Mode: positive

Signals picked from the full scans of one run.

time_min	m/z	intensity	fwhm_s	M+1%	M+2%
9.12	121.068	1.9e2	4	-	-
9.12	418.230	1.7e2	7	28	8
9.12	489.236	1.5e2	4	-	-
9.12	425.142	8.6e1	5	-	-
9.13	486.097	9.4e1	4	-	-
9.13	369.178	7.5e1	6	-	-
9.89	183.085	1.4e2	5	15	-
10.08	415.215	1.7e2	5	-	-
10.08	446.259	8.7e1	5	-	-
10.08	460.280	8.5e1	6	-	-
10.16	346.300	8.2e1	5	-	-
10.28	346.303	7.9e1	5	-	-
10.33	694.409	2.9e2	5	33	-
10.33	659.370	2.1e2	4	37	-
10.33	730.296	1.9e2	4	53	19
10.33	335.265	9.4e1	5	-	-
10.33	368.150	6.7e1	4	-	-
10.33	366.151	6.6e1	5	49	-
10.33	353.273	5.1e2	4	25	-
10.33	497.318	2.1e2	4	32	-
10.33	699.366	2.1e2	4	28	-
10.33	367.151	1.2e2	4	41	-
10.33	677.385	8.8e1	4	-	-
10.33	705.331	7.9e1	4	61	-
10.39	381.267	8.6e1	4	19	-
10.39	390.328	8.5e1	5	33	-
10.44	476.283	2.0e2	4	-	-
10.49	518.328	8.6e2	4	30	-
10.60	694.406	1.1e3	4	37	12
10.60	699.362	6.9e2	5	38	21
10.60	354.277	4.1e2	5	-	-
10.60	708.424	2.4e2	4	41	-
10.60	515.326	2.1e2	4	26	8
10.60	335.265	2.1e2	5	-	-
10.60	704.337	2.1e2	4	83	-
10.60	497.316	1.9e2	5	-	-
10.60	677.382	1.3e2	4	33	-
10.60	1370.786	1.2e2	3	79	-
10.60	1353.757	1.0e2	3	-	-
10.60	1375.735	9.9e1	3	-	-
